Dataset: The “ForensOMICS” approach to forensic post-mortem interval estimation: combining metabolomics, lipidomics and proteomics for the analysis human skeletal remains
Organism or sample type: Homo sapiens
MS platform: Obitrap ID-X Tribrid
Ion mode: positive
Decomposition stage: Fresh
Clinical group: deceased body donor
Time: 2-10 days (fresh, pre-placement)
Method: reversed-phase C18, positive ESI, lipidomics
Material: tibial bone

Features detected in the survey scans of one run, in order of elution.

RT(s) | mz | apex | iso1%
104 | 375.2018 | 4.2e5 | -
104 | 1096.6613 | 3.9e5 | -
105 | 535.3351 | 1.8e6 | 50
105 | 513.3221 | 1.8e6 | 52
105 | 557.3479 | 1.7e6 | -
105 | 491.3092 | 1.4e6 | -
105 | 601.3743 | 1.1e6 | -
105 | 403.2312 | 1.1e6 | -
105 | 372.2601 | 9.8e5 | -
105 | 419.2053 | 9.7e5 | -
105 | 434.2383 | 6.5e5 | -
105 | 377.2171 | 6.0e5 | -
105 | 359.2048 | 6.0e5 | -
105 | 483.2929 | 4.5e5 | -
105 | 562.3617 | 4.6e5 | -
106 | 832.5044 | 2.4e6 | 48
106 | 876.5303 | 2.0e6 | 47
106 | 788.4786 | 2.0e6 | 46
106 | 920.5566 | 1.8e6 | 38
106 | 964.5830 | 1.3e6 | 49
106 | 675.4184 | 1.3e6 | 80
106 | 697.4314 | 1.2e6 | -
106 | 557.8495 | 1.1e6 | -
106 | 469.2959 | 1.0e6 | -
106 | 1008.6091 | 9.4e5 | 45
106 | 745.4559 | 9.2e5 | -
106 | 491.8111 | 9.1e5 | 31
106 | 680.4063 | 8.7e5 | -
106 | 474.3096 | 8.0e5 | -
106 | 770.5496 | 7.7e5 | -
106 | 741.4579 | 7.1e5 | -
106 | 719.4447 | 7.0e5 | 50
106 | 518.3358 | 6.9e5 | -
106 | 447.2830 | 6.3e5 | -
106 | 375.1790 | 6.0e5 | -
106 | 430.2833 | 5.8e5 | -
106 | 809.4073 | 4.3e5 | -
106 | 724.4333 | 4.3e5 | -
108 | 744.4527 | 1.8e6 | -
108 | 469.7978 | 6.1e5 | -
108 | 697.9330 | 5.2e5 | -
108 | 719.9463 | 4.9e5 | -
109 | 636.3800 | 9.6e5 | -
109 | 653.9073 | 8.8e5 | 51
109 | 609.8808 | 1.2e6 | -
110 | 587.3661 | 1.8e6 | 31
110 | 631.3923 | 1.5e6 | 89
110 | 612.3738 | 1.0e6 | 37
110 | 866.6027 | 5.1e5 | -
110 | 637.3827 | 4.3e5 | -
111 | 565.3528 | 2.0e6 | 66
111 | 592.3537 | 1.7e6 | 39
111 | 700.4264 | 1.6e6 | 38
111 | 1024.6187 | 1.5e6 | 59
111 | 656.4004 | 1.4e6 | -
111 | 653.4053 | 1.3e6 | -
111 | 1068.6445 | 1.2e6 | 63
111 | 1112.6709 | 9.9e5 | 60
111 | 1156.6980 | 6.2e5 | 71
111 | 372.3478 | 4.9e5 | -
111 | 464.3324 | 4.8e5 | 73
112 | 543.3399 | 2.2e6 | 65
112 | 980.5929 | 2.2e6 | 56
112 | 609.3789 | 1.9e6 | -
112 | 587.8677 | 1.8e6 | -
112 | 822.5767 | 1.4e6 | -
112 | 499.3144 | 1.1e6 | 80
112 | 354.3370 | 1.1e6 | -
112 | 568.3475 | 1.0e6 | -
112 | 557.4448 | 8.3e5 | -
112 | 779.5549 | 7.7e5 | -
112 | 444.2812 | 7.4e5 | -
112 | 536.3355 | 7.3e5 | -
112 | 509.2566 | 6.9e5 | -
112 | 488.3072 | 6.1e5 | -
112 | 440.2679 | 6.1e5 | -
112 | 409.2567 | 5.9e5 | -
112 | 442.3193 | 5.7e5 | 39
112 | 465.2307 | 5.7e5 | -
112 | 486.3459 | 5.4e5 | 41
112 | 525.2311 | 5.2e5 | -
112 | 705.4365 | 5.2e5 | -
112 | 508.3585 | 4.8e5 | 53
112 | 510.4365 | 4.8e5 | -
112 | 515.3660 | 4.6e5 | -
112 | 910.6283 | 3.9e5 | -
112 | 539.0496 | 3.9e5 | -
113 | 477.3015 | 5.0e5 | -
115 | 416.2500 | 9.2e5 | 30
115 | 471.3403 | 4.5e5 | 61
115 | 432.3323 | 4.1e5 | -
115 | 524.3736 | 4.0e5 | -
115 | 892.5405 | 2.4e6 | 61
115 | 778.5508 | 1.4e6 | -
115 | 617.3842 | 9.8e5 | 101
115 | 793.5703 | 6.1e5 | 32
115 | 705.9383 | 4.4e5 | -
115 | 493.3536 | 4.3e5 | -
116 | 734.5251 | 2.1e6 | 37
116 | 661.4108 | 7.6e5 | 109
116 | 358.3684 | 6.2e5 | -
116 | 880.6183 | 6.1e5 | 43
116 | 683.4234 | 5.9e5 | 97
116 | 374.3192 | 4.0e5 | 28
116 | 639.3975 | 1.1e6 | 72
116 | 364.3425 | 5.6e5 | -
116 | 427.3143 | 4.2e5 | 50
117 | 760.4626 | 2.4e6 | 46
117 | 748.5399 | 2.2e6 | 37
117 | 792.5662 | 1.7e6 | -
117 | 573.3582 | 1.1e6 | 86
117 | 836.5921 | 1.1e6 | 37
117 | 452.3950 | 1.0e6 | -
117 | 538.3500 | 9.2e5 | -
117 | 449.3275 | 6.1e5 | 35
117 | 469.3931 | 5.8e5 | -
117 | 1128.6818 | 4.8e5 | 58
117 | 363.3108 | 4.6e5 | -
117 | 618.3873 | 4.0e5 | -
117 | 716.4367 | 2.0e6 | -
117 | 408.3689 | 1.1e6 | 28
118 | 595.3713 | 1.2e6 | 76
119 | 358.2956 | 1.8e6 | 29
119 | 529.3323 | 7.2e5 | 60
119 | 546.3733 | 5.9e5 | 67
120 | 717.4402 | 8.9e5 | 26
120 | 672.4107 | 1.8e6 | 37
120 | 1040.6296 | 1.1e6 | 70
120 | 551.3454 | 9.2e5 | 74
120 | 1084.6551 | 7.0e5 | 64
120 | 478.3220 | 5.0e5 | -
121 | 629.3877 | 5.1e5 | -
123 | 898.6087 | 2.3e6 | 43
123 | 556.4417 | 2.2e6 | -
123 | 414.3220 | 2.0e6 | 18
123 | 628.3842 | 2.0e6 | -
123 | 864.5243 | 1.9e6 | 52
123 | 996.6035 | 1.8e6 | 73
123 | 792.0611 | 1.7e6 | -
123 | 593.9433 | 1.7e6 | -
123 | 353.2690 | 1.5e6 | -
123 | 584.3580 | 1.5e6 | 36
123 | 942.6353 | 1.5e6 | 45
123 | 422.3846 | 1.5e6 | 27
123 | 466.4107 | 1.3e6 | 35
123 | 394.3532 | 1.3e6 | -
123 | 502.3479 | 1.2e6 | 42
123 | 571.4606 | 1.2e6 | -
123 | 800.0589 | 1.2e6 | 51
123 | 527.4349 | 1.2e6 | 16
123 | 770.5496 | 1.2e6 | -
123 | 615.4870 | 1.1e6 | -
123 | 418.3532 | 1.1e6 | 29
123 | 659.5135 | 1.1e6 | -
123 | 483.4089 | 1.0e6 | -
123 | 480.3352 | 1.0e6 | 72
123 | 857.5977 | 9.9e5 | 89
123 | 369.2642 | 9.9e5 | 24
123 | 378.3584 | 9.8e5 | -
123 | 356.2799 | 9.8e5 | -
123 | 756.5320 | 9.3e5 | -
123 | 351.2533 | 8.8e5 | 37
123 | 513.4192 | 8.1e5 | -
123 | 821.5688 | 8.0e5 | -
123 | 454.3744 | 7.6e5 | 27
123 | 510.4365 | 7.1e5 | -
123 | 563.4025 | 6.9e5 | -
123 | 498.4006 | 6.7e5 | -
123 | 814.5748 | 6.7e5 | -
123 | 391.2463 | 6.7e5 | -
123 | 458.3221 | 6.5e5 | 60
123 | 901.6245 | 6.3e5 | 46
123 | 505.8916 | 6.0e5 | -
123 | 986.6617 | 5.8e5 | -
123 | 747.5668 | 5.8e5 | -
123 | 524.8629 | 5.6e5 | -
123 | 620.4368 | 5.4e5 | -
123 | 539.3544 | 5.3e5 | -
123 | 674.5045 | 5.2e5 | 47
123 | 708.4894 | 5.2e5 | -
123 | 718.5305 | 5.0e5 | -
123 | 376.3348 | 4.9e5 | -
123 | 844.0845 | 4.7e5 | -
123 | 752.5165 | 4.7e5 | -
123 | 390.3222 | 4.6e5 | -
123 | 945.6496 | 4.5e5 | -
123 | 382.2958 | 4.5e5 | -
123 | 790.5514 | 4.5e5 | -
123 | 577.3922 | 4.3e5 | -
123 | 664.4624 | 4.2e5 | -
123 | 584.4147 | 4.1e5 | -
123 | 482.3694 | 4.1e5 | -
123 | 466.3741 | 4.1e5 | -
123 | 540.3317 | 5.5e5 | -
125 | 382.3170 | 1.4e6 | -
125 | 365.2903 | 5.8e5 | -
127 | 820.4987 | 1.9e6 | 46
127 | 776.4726 | 1.8e6 | 49
127 | 416.3376 | 1.8e6 | 31
127 | 459.4889 | 1.3e6 | 27
